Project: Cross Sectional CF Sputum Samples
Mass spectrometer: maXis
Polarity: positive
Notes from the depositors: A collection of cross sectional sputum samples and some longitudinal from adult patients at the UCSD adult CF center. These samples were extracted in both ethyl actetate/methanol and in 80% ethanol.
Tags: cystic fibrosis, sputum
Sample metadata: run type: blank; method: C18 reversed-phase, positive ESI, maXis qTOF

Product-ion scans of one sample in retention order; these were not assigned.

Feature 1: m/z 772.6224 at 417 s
86.0764 7
89.0405 6
124.9840 7
145.0118 7
184.0619 100
185.0666 17
228.1010 6
288.1644 9
291.1011 6
352.1727 6
427.2661 6
716.4504 6
770.4954 6
772.6165 12

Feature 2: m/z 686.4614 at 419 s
149.0479 16
205.1096 14
219.1653 33
269.0919 15
279.1143 100
297.1230 20
308.1380 23
335.1803 41
445.1840 68
446.1877 40
491.3439 16
502.2493 16
629.4044 21
683.4281 18

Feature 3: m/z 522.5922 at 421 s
197.0699 8
198.9711 8
242.2761 9
309.2757 11
349.1899 14
381.3241 9
408.2423 12
409.2131 11
461.3164 10
461.3602 10
519.3556 10
520.3674 13
520.5769 54
522.5923 100

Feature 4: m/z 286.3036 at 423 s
70.9259 13
88.0573 17
102.0706 26
116.0914 17
117.0930 15
118.0372 15
131.0732 16
144.9327 14
147.0515 16
161.0792 15
175.0527 15
228.2240 21
276.0907 14
284.2873 100

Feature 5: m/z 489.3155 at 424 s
74.0731 6
90.9607 9
107.0725 6
109.0872 6
118.9592 7
134.0858 6
141.0694 6
265.0598 16
363.1639 7
377.1881 50
377.7157 7
378.1943 20
486.3791 8
489.3172 100

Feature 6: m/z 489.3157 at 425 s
83.0652 4
97.0811 5
242.2825 4
245.1126 5
247.0482 4
265.0617 6
266.0615 11
267.0750 4
363.1707 4
377.1883 40
378.1884 9
486.3941 4
487.3493 7
489.3146 100

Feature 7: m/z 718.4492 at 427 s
184.0638 59
288.1516 27
295.1094 32
296.1052 24
352.1736 17
519.3630 17
549.3417 17
654.4542 25
655.4636 26
658.4282 30
658.5317 18
659.4355 16
716.4387 26
718.4505 100

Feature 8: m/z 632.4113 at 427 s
205.0770 9
223.0875 10
233.0716 23
251.0827 51
266.1332 14
269.0983 14
293.1643 33
308.1398 11
325.1575 17
572.3945 21
573.3857 13
629.4094 13
630.4016 19
632.4130 100

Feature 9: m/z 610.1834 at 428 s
205.1125 22
218.1419 22
239.0864 59
276.1187 26
285.0031 32
299.0530 82
300.0507 23
355.0640 100
356.0681 54
357.0669 31
381.2878 25
415.0275 24
418.9931 23
607.4067 22

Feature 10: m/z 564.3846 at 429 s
58.9417 29
239.0474 36
239.8965 33
240.1122 37
258.1263 78
308.1399 38
310.2991 43
370.2553 100
392.2380 42
482.3801 50
504.3645 91
505.3639 32
562.6005 32
564.3786 65

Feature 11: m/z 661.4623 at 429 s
161.0516 13
225.0659 39
254.9580 13
364.1682 22
421.2531 13
463.2865 16
489.3165 16
519.3607 38
602.3975 21
658.4349 17
658.5023 13
658.5630 13
659.4469 14
661.4661 100

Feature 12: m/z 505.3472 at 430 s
85.0854 17
96.9070 15
109.0832 16
218.0832 16
224.0956 15
244.9948 16
256.2485 18
256.2931 24
391.2089 26
392.2845 16
393.2211 42
394.2268 22
503.3300 27
505.3495 100

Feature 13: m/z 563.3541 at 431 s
123.0733 16
129.0735 16
151.0761 19
179.0606 32
197.0681 45
282.2670 38
310.3036 19
391.2120 33
503.3362 33
504.3628 19
505.3405 17
560.5070 20
561.4037 17
563.3494 100

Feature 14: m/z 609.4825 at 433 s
121.0490 14
174.1163 29
202.1096 27
204.1281 92
205.1358 16
223.1330 16
239.0832 16
248.1178 18
250.1336 12
276.1163 100
277.1226 15
294.1269 16
355.0640 23
356.0720 13

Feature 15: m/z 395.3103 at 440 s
97.0516 49
97.0842 77
109.0476 51
125.0417 50
133.0699 55
134.0805 100
135.0311 50
150.0141 97
162.0366 60
197.0601 56
256.2477 51
288.0187 61
291.9083 54
326.2183 55

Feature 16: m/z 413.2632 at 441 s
101.0408 11
111.0637 11
119.0330 11
146.9961 11
170.9941 20
189.0043 57
195.9208 11
218.1770 10
257.1401 11
279.1249 11
284.2934 17
301.1349 100
302.1385 35
413.2646 89

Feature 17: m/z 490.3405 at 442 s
249.0603 11
250.0604 3
305.1249 32
306.1263 9
361.1883 100
362.1917 23
363.1935 3
417.2516 32
418.2552 9
473.3143 10
474.3191 3

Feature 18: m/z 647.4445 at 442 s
149.0122 30
173.0658 14
213.0671 18
223.0898 19
258.2708 61
280.1476 15
281.1313 18
413.2566 23
535.3239 15
584.3837 15
589.3874 14
644.4041 21
645.4431 37
647.4459 100

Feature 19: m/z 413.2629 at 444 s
94.0489 5
160.9906 4
170.9933 10
189.0044 33
190.0047 7
236.8602 5
255.1128 6
276.9232 4
301.1338 100
302.1324 23
319.1499 5
343.1169 4
411.4729 7
413.2617 87

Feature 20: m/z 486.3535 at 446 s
139.0614 5
149.0467 7
167.0562 15
168.0621 8
244.0797 5
249.0595 7
262.0949 18
305.1239 8
361.1897 19
374.2260 59
375.2299 23
376.2346 5
473.3250 8
486.3545 100

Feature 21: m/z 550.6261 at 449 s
133.0703 12
161.1172 8
184.8770 9
197.1183 12
202.1122 11
225.1127 33
243.1272 15
298.3356 11
355.2536 18
363.1685 10
413.2599 11
467.3750 19
497.2751 9
550.6260 100

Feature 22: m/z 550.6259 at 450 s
124.0656 15
218.9076 28
225.1148 21
226.9419 15
248.1180 18
296.3255 17
324.1451 18
355.2508 18
363.1585 16
413.2664 15
467.3822 29
486.3525 16
497.2720 24
550.6276 100

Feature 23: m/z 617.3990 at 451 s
76.1116 12
82.9259 12
184.8742 13
190.0769 12
226.9396 18
230.0780 12
278.8295 12
343.1290 12
357.0658 14
363.1961 12
466.5290 13
505.2730 15
507.2797 12
617.3992 100

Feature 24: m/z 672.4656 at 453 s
175.0636 40
193.0719 27
219.0517 29
237.0678 44
239.0839 48
243.0574 41
257.0955 49
279.0794 100
297.0886 78
298.0916 43
313.1581 34
337.1660 26
353.1552 44
409.2110 40

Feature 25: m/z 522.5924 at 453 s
90.9606 10
109.0829 9
125.0527 9
125.0749 9
184.9693 9
252.8667 10
266.1431 11
270.3124 21
339.2836 9
461.3727 10
506.5207 10
519.5620 10
520.5798 23
522.5912 100

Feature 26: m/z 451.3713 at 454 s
109.0849 21
152.1454 22
196.8509 24
229.2579 31
242.2802 41
256.2859 23
271.0758 20
271.2722 22
283.3081 25
295.1576 28
298.2635 22
342.1125 33
362.3206 20
451.3722 100

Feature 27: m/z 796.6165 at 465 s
140.0607 16
184.0614 100
186.0663 13
194.9865 16
258.2698 12
290.8469 11
336.8535 13
422.9829 13
504.3333 11
605.5825 11
608.5409 13
661.7191 12
735.5257 17
794.6039 11

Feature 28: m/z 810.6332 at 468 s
138.0373 15
140.0535 19
155.0506 15
168.0529 21
175.0479 18
184.0602 100
207.9865 34
337.2685 29
339.2798 23
342.2894 15
469.3148 18
605.6944 16
629.5502 17
739.8023 16

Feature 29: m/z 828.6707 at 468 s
184.0635 100
191.1168 17
226.9364 16
264.2600 30
337.9595 20
338.8738 17
351.9449 21
552.9143 15
656.7878 18
710.8028 15
712.2026 17
769.5903 16
808.4070 15
826.6583 25

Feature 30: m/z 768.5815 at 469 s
107.9501 11
140.0521 11
146.9658 11
162.0773 13
164.9730 13
184.0617 100
184.0944 14
263.2260 14
297.1525 12
331.8912 11
352.7957 13
417.8182 11
424.9062 11
583.9026 12

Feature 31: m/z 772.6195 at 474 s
93.0873 14
158.2055 13
184.0611 100
185.0397 11
186.0634 12
215.1247 13
254.8624 11
340.0129 13
522.3981 11
569.8844 12
587.5012 11
616.7276 12
682.6738 11
772.6217 12
